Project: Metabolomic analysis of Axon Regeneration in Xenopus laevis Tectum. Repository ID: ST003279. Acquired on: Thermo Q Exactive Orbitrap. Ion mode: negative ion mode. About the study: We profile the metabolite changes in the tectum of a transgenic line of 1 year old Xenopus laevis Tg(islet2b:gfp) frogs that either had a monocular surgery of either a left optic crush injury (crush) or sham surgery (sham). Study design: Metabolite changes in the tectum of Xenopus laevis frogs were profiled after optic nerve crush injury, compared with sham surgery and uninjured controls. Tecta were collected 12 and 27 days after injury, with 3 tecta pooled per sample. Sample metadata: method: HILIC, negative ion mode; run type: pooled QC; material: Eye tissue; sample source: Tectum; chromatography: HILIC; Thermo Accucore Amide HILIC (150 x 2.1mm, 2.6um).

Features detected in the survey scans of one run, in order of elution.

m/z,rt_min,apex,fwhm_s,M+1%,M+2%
104.9527,11.86,5.8e3,6,-,-
168.8356,11.86,5.7e3,12,-,-
146.9378,11.86,5.7e3,7,-,-
154.8977,11.86,4.8e3,8,-,-
211.0649,11.86,4.6e3,8,-,-
128.8771,11.86,4.2e3,6,-,-
172.9935,11.86,4.1e3,7,-,-
132.8669,11.88,7.4e4,4,-,-
158.8460,11.88,7.3e4,7,-,-
134.8651,11.88,3.1e4,8,-,-
136.8622,11.88,2.0e4,8,-,-
221.8523,11.88,9.4e3,7,-,-
208.9343,11.88,8.5e3,7,-,-
136.8610,11.88,8.4e3,8,-,-
105.9593,11.88,7.0e3,8,-,-
119.9460,11.88,6.3e3,5,-,-
381.1606,11.88,5.8e3,9,31,-
191.8547,11.88,5.8e3,9,-,-
140.9119,11.88,5.5e3,8,-,-
187.8606,11.89,5.1e4,5,-,-
134.8640,11.89,4.8e4,10,-,-
257.8194,11.89,4.2e4,4,-,-
255.8223,11.89,4.1e4,4,-,-
201.8017,11.89,4.0e4,5,-,-
193.8152,11.89,2.0e4,5,-,-
259.8165,11.89,1.3e4,5,-,-
219.8552,11.89,1.0e4,7,-,-
159.8444,11.89,8.7e3,5,-,-
135.9701,11.89,6.9e3,7,-,-
142.9089,11.89,4.7e3,8,-,-
185.8652,11.89,4.5e3,8,-,-
179.8413,11.89,4.2e3,7,-,-
138.8592,11.89,4.0e3,7,-,-
119.0340,11.93,1.5e4,8,-,-
188.8970,11.93,7.4e3,7,-,-
421.2273,11.93,5.5e3,7,-,-
80.9736,12.00,9.6e4,12,-,-
82.9707,12.00,3.5e4,5,-,-
102.9557,12.00,2.1e4,10,-,-
94.9894,12.00,1.4e4,8,-,-
107.9928,12.00,1.0e4,7,-,-
92.9268,12.00,7.8e3,10,-,-
96.9864,12.00,5.5e3,8,-,-
94.9239,12.00,4.8e3,16,-,-
106.0216,12.00,4.7e3,8,-,-
82.9529,12.03,1.8e5,7,-,-
89.0232,12.03,4.2e3,12,-,-
195.8105,12.07,1.4e5,10,-,-
256.0498,12.07,1.2e5,4,10,36
208.0645,12.07,1.1e5,5,11,31
132.8669,12.07,1.0e5,3,-,-
158.8460,12.07,8.2e4,4,-,-
187.8606,12.07,7.5e4,3,-,-
134.8640,12.07,6.6e4,4,-,-
235.0837,12.07,6.3e4,5,9,-
218.0934,12.07,4.8e4,5,13,-
189.8577,12.07,4.6e4,3,-,-
134.8651,12.07,4.1e4,4,-,-
170.8702,12.07,4.1e4,3,-,-
174.9555,12.07,3.9e4,3,-,-
190.9281,12.07,3.8e4,6,-,-
163.8388,12.07,2.9e4,3,-,-
180.9725,12.07,2.7e4,4,-,-
204.9438,12.07,2.5e4,7,-,-
172.8673,12.07,2.5e4,3,-,-
127.0003,12.07,2.0e4,5,-,-
180.8991,12.07,2.0e4,5,-,-
188.9713,12.07,1.9e4,12,-,-
255.8223,12.07,1.5e4,4,-,-
184.8860,12.07,1.5e4,3,-,-
257.8195,12.07,1.4e4,4,-,-
248.9607,12.07,1.4e4,5,-,-
107.9928,12.07,1.0e4,4,-,-
186.8831,12.07,9.4e3,8,-,-
135.9701,12.07,9.2e3,3,-,-
191.8547,12.07,9.0e3,6,-,-
155.8734,12.07,8.2e3,4,-,-
194.9150,12.07,8.2e3,14,-,-
170.9437,12.07,7.9e3,10,-,-
214.1348,12.07,7.9e3,4,-,-
113.9879,12.07,7.7e3,4,-,-
126.8801,12.07,7.3e3,7,-,-
170.8326,12.07,7.3e3,6,-,-
182.8962,12.07,7.2e3,6,-,-
186.1032,12.07,6.9e3,6,-,-
129.9748,12.07,6.7e3,4,-,-
194.9883,12.07,6.7e3,8,-,-
146.9378,12.07,6.7e3,6,-,-
148.0066,12.07,6.5e3,8,-,-
200.1190,12.07,6.4e3,4,-,-
189.9311,12.07,6.4e3,6,-,-
248.8873,12.07,6.2e3,6,-,-
167.9311,12.07,6.1e3,6,-,-
259.8166,12.07,5.9e3,6,-,-
104.9528,12.07,5.8e3,14,-,-
316.9483,12.07,5.6e3,5,-,-
138.8593,12.07,5.4e3,5,-,-
272.9320,12.07,5.0e3,6,-,-
256.9595,12.07,4.9e3,6,-,-
140.9852,12.07,4.7e3,9,-,-
136.9089,12.07,4.7e3,8,-,-
206.9443,12.07,4.5e3,20,-,-
202.9871,12.07,4.4e3,6,-,-
173.0845,12.07,4.4e3,12,-,-
178.9425,12.07,4.3e3,6,-,-
150.9409,12.07,4.0e3,4,-,-
162.9022,12.07,4.0e3,6,-,-
105.0182,12.12,8.9e3,5,-,-
82.9529,12.14,2.0e5,3,-,-
164.8355,12.14,1.5e5,3,-,-
80.9736,12.14,8.6e4,4,-,-
84.9500,12.14,6.7e4,4,-,-
158.8460,12.14,3.3e4,3,-,-
82.9707,12.14,3.2e4,4,-,-
190.9280,12.14,2.1e4,3,-,-
174.9555,12.14,2.0e4,4,-,-
128.9587,12.14,2.0e4,4,-,-
170.8702,12.14,1.7e4,4,-,-
163.8388,12.14,1.3e4,6,-,-
158.9903,12.14,1.1e4,37,-,-
180.9725,12.14,1.1e4,4,-,-
172.8673,12.14,9.6e3,4,-,-
212.9790,12.14,5.2e3,14,-,-
135.9701,12.14,4.9e3,8,-,-
244.9855,12.14,4.3e3,48,-,-
195.8105,12.24,1.7e5,5,2,-
256.0497,12.24,1.2e5,4,12,31
208.0644,12.24,1.0e5,4,11,32
132.8669,12.24,9.4e4,4,-,-
235.0837,12.24,7.0e4,4,11,-
158.8460,12.24,6.0e4,3,-,-
134.8640,12.24,5.8e4,3,-,-
218.0933,12.24,3.9e4,5,14,-
190.9280,12.24,3.6e4,4,-,-
134.8648,12.24,3.4e4,7,-,-
170.8702,12.24,3.1e4,3,-,-
166.8325,12.24,3.0e4,3,-,-
174.9555,12.24,2.7e4,3,-,-
180.9725,12.24,2.6e4,4,-,-
136.8622,12.24,2.4e4,4,-,-
204.9438,12.24,2.2e4,4,-,-
172.8673,12.24,1.9e4,4,-,-
207.8365,12.24,1.5e4,5,-,-
255.8223,12.24,1.4e4,4,-,-
257.8195,12.24,1.2e4,4,-,-
248.9607,12.24,1.2e4,3,-,-
184.8860,12.24,1.1e4,4,-,-
188.9713,12.24,1.1e4,4,-,-
136.8610,12.24,1.0e4,4,-,-
148.0066,12.24,9.0e3,4,-,-
194.9149,12.24,9.0e3,2,-,-
155.8734,12.24,8.6e3,4,-,-
381.1605,12.24,8.1e3,4,-,-
258.9162,12.24,7.3e3,4,-,-
191.8547,12.24,7.1e3,3,-,-
200.1190,12.24,6.9e3,5,-,-
219.8552,12.24,6.7e3,7,-,-
102.9557,12.24,6.6e3,4,-,-
186.1032,12.24,6.3e3,5,-,-
165.8359,12.24,5.9e3,5,-,-
214.1347,12.24,5.7e3,5,-,-
228.9941,12.24,5.2e3,4,-,-
259.8165,12.24,4.9e3,6,-,-
129.9749,12.24,4.9e3,3,-,-
192.9285,12.24,4.9e3,5,-,-
316.9484,12.24,4.8e3,3,-,-
167.9311,12.24,4.7e3,5,-,-
194.9883,12.24,4.6e3,5,-,-
105.9593,12.24,4.5e3,4,-,-
242.9436,12.24,4.4e3,4,-,-
140.9118,12.24,4.4e3,10,-,-
262.9764,12.24,4.1e3,5,-,-
173.0845,12.24,3.9e3,6,-,-
201.8017,12.26,2.0e4,5,-,-
221.8523,12.26,6.6e3,5,-,-
119.0340,12.26,6.1e3,4,-,-
198.8080,12.26,4.9e3,5,-,-
196.8108,12.35,4.9e3,4,-,-
160.8413,12.36,2.2e5,3,11,100
105.0182,12.36,5.8e4,4,-,-
80.9736,12.36,4.9e4,6,-,-
84.9500,12.36,4.0e4,5,-,-
82.9707,12.36,1.8e4,5,-,-
92.0058,12.36,1.4e4,4,-,-
186.1032,12.36,8.0e3,5,-,-
102.9557,12.36,7.8e3,4,-,-
119.0339,12.36,7.0e3,4,-,-
93.0067,12.36,6.3e3,4,-,-
188.8970,12.36,5.0e3,9,-,-
256.0497,12.38,1.4e5,5,10,30
208.0644,12.38,1.0e5,5,13,31
132.8669,12.38,9.4e4,3,-,-
187.8605,12.38,8.0e4,4,-,-
235.0837,12.38,6.2e4,5,10,-
189.8576,12.38,5.8e4,4,-,-
158.8460,12.38,5.7e4,4,-,-
134.8640,12.38,5.3e4,4,-,-
218.0933,12.38,4.8e4,5,12,-
201.8017,12.38,3.8e4,5,-,-
134.8651,12.38,3.6e4,4,-,-
136.8622,12.38,2.5e4,5,-,-
257.8194,12.38,2.3e4,5,-,-
170.8702,12.38,2.3e4,4,-,-
193.8152,12.38,2.1e4,5,-,-
255.8224,12.38,2.1e4,5,-,-
207.8365,12.38,2.0e4,4,-,-
174.9555,12.38,1.9e4,4,-,-
172.8673,12.38,1.7e4,4,-,-
180.8991,12.38,1.5e4,4,-,-
204.9438,12.38,1.5e4,3,-,-
221.8523,12.38,1.3e4,5,-,-
219.8551,12.38,1.3e4,5,-,-
127.0003,12.38,1.2e4,4,-,-
214.1347,12.38,9.7e3,5,-,-
248.9607,12.38,9.7e3,4,-,-
188.9713,12.38,9.3e3,3,-,-
381.1606,12.38,9.0e3,5,-,-
200.1190,12.38,8.3e3,5,-,-
155.8734,12.38,7.9e3,5,-,-
259.8165,12.38,7.5e3,5,-,-
136.8610,12.38,7.4e3,5,-,-
135.9701,12.38,6.7e3,5,-,-
209.8336,12.38,6.4e3,5,-,-
148.0065,12.38,6.3e3,6,-,-
194.9149,12.38,5.9e3,5,-,-
186.8830,12.38,5.2e3,4,-,-
119.9459,12.38,5.2e3,5,-,-
105.9593,12.38,5.0e3,6,-,-
194.9882,12.38,4.9e3,4,-,-
182.8962,12.38,4.4e3,7,-,-
298.0968,12.38,4.3e3,5,-,-
167.9311,12.38,4.2e3,6,-,-
91.0024,12.45,9.1e4,8,-,-
82.9529,12.52,1.8e5,4,-,-
256.0498,12.52,1.5e5,10,11,31
132.8669,12.52,9.1e4,10,-,-
187.8606,12.52,7.6e4,3,-,-
235.0837,12.52,7.4e4,14,-,-
105.0182,12.52,6.1e4,3,-,-
158.8460,12.52,5.5e4,4,-,-
134.8639,12.52,5.5e4,4,-,-
189.8576,12.52,4.4e4,6,-,-
193.8152,12.52,3.4e4,5,-,-
180.9726,12.52,3.0e4,3,-,-
166.8325,12.52,3.0e4,3,-,-
82.9707,12.52,2.7e4,4,-,-
92.0058,12.52,2.4e4,4,-,-
136.8622,12.52,2.4e4,10,-,-
161.8418,12.52,2.2e4,8,-,-
174.9555,12.52,2.1e4,3,-,-
190.9281,12.52,1.7e4,3,-,-
170.8702,12.52,1.7e4,10,-,-
248.9607,12.52,1.7e4,3,-,-
196.8110,12.52,1.4e4,10,-,-
204.9438,12.52,1.3e4,5,-,-
102.9557,12.52,1.3e4,5,-,-
180.8991,12.52,1.1e4,3,-,-
214.1348,12.52,1.1e4,7,-,-
186.1032,12.52,1.1e4,15,-,-
136.8610,12.52,1.1e4,15,-,-
200.1190,12.52,9.5e3,14,-,-
107.9927,12.52,9.3e3,4,-,-
93.0067,12.52,8.7e3,4,-,-
129.9749,12.52,8.4e3,3,-,-
140.9119,12.52,8.0e3,13,-,-
155.8734,12.52,7.9e3,13,-,-
194.9883,12.52,6.9e3,5,-,-
262.9765,12.52,5.9e3,6,-,-
196.9466,12.52,5.6e3,4,-,-
173.0845,12.52,4.9e3,14,-,-
94.9894,12.52,4.0e3,4,-,-
134.8642,12.54,4.2e4,13,-,-
286.0814,12.54,1.8e4,14,16,-
138.8593,12.54,3.9e3,19,-,-
262.9765,12.61,4.9e3,8,-,-
105.0182,12.64,1.6e5,4,-,-
208.0645,12.64,1.6e5,14,11,32
80.9736,12.64,1.4e5,4,-,-
84.9500,12.64,8.6e4,5,-,-
218.0934,12.64,7.2e4,14,10,-
82.9707,12.64,4.7e4,4,-,-
207.8365,12.64,4.0e4,14,-,-
219.8552,12.64,3.6e4,10,-,-
221.8523,12.64,3.6e4,10,3,33
205.8394,12.64,3.4e4,15,-,-
180.9726,12.64,2.1e4,9,-,-
198.8081,12.64,1.8e4,14,-,-
119.0340,12.64,1.7e4,5,-,-
163.8388,12.64,1.7e4,5,-,-
92.9269,12.64,1.6e4,6,-,-
381.1607,12.64,1.4e4,14,-,-
158.9903,12.64,1.4e4,17,-,-
209.8335,12.64,1.2e4,14,-,-
94.9239,12.64,1.2e4,5,-,-
94.9894,12.64,1.1e4,5,-,-
236.0871,12.64,6.9e3,19,-,-
89.0232,12.64,6.9e3,7,-,-
162.8418,12.64,5.4e3,6,-,-
170.9436,12.64,5.2e3,10,-,-
383.1577,12.64,4.8e3,21,-,-
88.0028,12.64,4.8e3,6,-,-
137.0083,12.64,4.7e3,8,-,-
159.8445,12.66,8.0e3,9,-,-
250.1119,12.66,4.3e3,12,-,-
257.8195,12.70,6.1e4,14,-,-
255.8224,12.70,6.0e4,14,-,-
441.6819,12.70,1.7e4,10,-,-
164.8389,12.70,4.1e3,13,-,-
105.0182,12.71,9.4e4,4,-,-
80.9737,12.71,7.9e4,3,-,-
256.0498,12.77,1.2e5,3,-,-
255.8224,12.77,8.9e4,4,-,-
132.8669,12.77,7.9e4,4,-,-
257.8196,12.77,7.7e4,4,-,-
134.8640,12.77,4.6e4,4,-,-
219.8552,12.77,4.3e4,4,-,-
193.8152,12.77,4.3e4,4,-,-
221.8523,12.77,3.8e4,4,-,-
134.8649,12.77,3.1e4,3,-,-
187.8606,12.77,1.8e4,5,-,-
127.0003,12.77,1.4e4,4,-,-
186.1032,12.77,1.2e4,4,-,-
200.1190,12.77,1.1e4,4,-,-
148.0066,12.77,9.8e3,4,-,-
214.1348,12.77,9.6e3,4,-,-
203.7988,12.77,8.4e3,15,-,-
162.8418,12.77,7.7e3,5,-,-
119.9460,12.77,7.1e3,8,-,-
219.0968,12.77,6.5e3,4,-,-
182.0221,12.77,5.8e3,4,-,-
382.1640,12.77,5.2e3,21,-,-
123.9011,12.77,4.4e3,6,-,-
188.8971,12.78,1.0e4,8,-,-
190.8941,12.78,5.4e3,4,-,-
166.9149,12.78,4.4e3,8,-,-
112.9845,12.85,1.9e5,6,-,-
256.0497,12.85,8.8e4,4,11,29
132.8669,12.85,6.2e4,5,-,-
193.8152,12.85,4.1e4,4,-,-
218.0933,12.85,4.0e4,4,-,-
205.8394,12.85,3.9e4,4,-,-
105.0182,12.85,3.8e4,4,-,-
134.8640,12.85,3.7e4,12,-,-
207.8365,12.85,3.5e4,4,-,-
219.8552,12.85,3.4e4,4,-,-
259.8166,12.85,3.2e4,14,-,-
221.8523,12.85,3.2e4,4,-,-
84.9500,12.85,2.8e4,4,-,-
187.8606,12.85,2.2e4,4,-,-
180.9726,12.85,2.1e4,4,-,-
128.9586,12.85,1.9e4,4,-,-
161.8417,12.85,1.7e4,4,-,-
196.8110,12.85,1.6e4,3,-,-
443.6788,12.85,1.5e4,10,-,-
127.0003,12.85,1.5e4,4,-,-
189.8577,12.85,1.2e4,4,-,-
381.1606,12.85,1.2e4,4,-,-
209.8335,12.85,1.2e4,12,-,-
200.8052,12.85,1.1e4,5,-,-
159.8445,12.85,1.0e4,5,-,-
174.9556,12.85,9.7e3,4,-,-
203.7988,12.85,8.6e3,8,-,-
102.9557,12.85,8.5e3,5,-,-
214.1348,12.85,8.4e3,4,-,-
148.0066,12.85,7.9e3,4,-,-
136.8610,12.85,6.1e3,5,-,-
194.9883,12.85,5.9e3,13,-,-
253.8271,12.85,5.8e3,10,-,-
179.8414,12.85,5.0e3,6,-,-
155.8734,12.85,4.5e3,6,-,-
82.9529,12.96,9.3e4,4,-,-
80.9736,12.96,7.6e4,4,-,-
84.9500,12.96,3.4e4,3,-,-
82.9707,12.96,2.8e4,4,-,-
441.6818,12.96,2.4e4,10,-,-
92.9268,12.96,1.0e4,6,-,-
162.8384,12.98,1.8e5,4,-,-
112.9845,12.98,1.6e5,17,-,-
257.8194,12.98,6.6e4,4,-,-
255.8223,12.98,6.6e4,4,-,-
164.8354,12.98,6.2e4,5,-,-
193.8152,12.98,2.9e4,4,-,-
439.6847,12.98,2.0e4,4,-,-
158.8460,12.98,1.2e4,8,-,-
248.9607,12.98,8.5e3,4,-,-
163.8387,12.98,7.2e3,4,-,-
159.8444,12.98,6.4e3,4,-,-
119.9460,12.98,4.3e3,12,-,-
164.8359,12.99,2.2e4,6,-,-
82.9529,13.06,2.1e5,5,-,-
105.0182,13.06,1.7e5,4,3,-
80.9736,13.06,1.3e5,4,-,-
84.9500,13.06,7.0e4,5,-,-
82.9707,13.06,5.3e4,4,-,-
219.8552,13.06,4.2e4,5,-,-
221.8523,13.06,4.2e4,4,-,-
92.0059,13.06,3.7e4,5,-,-
193.8152,13.06,3.3e4,4,-,-
128.9586,13.06,2.2e4,5,-,-
92.9268,13.06,2.1e4,5,-,-
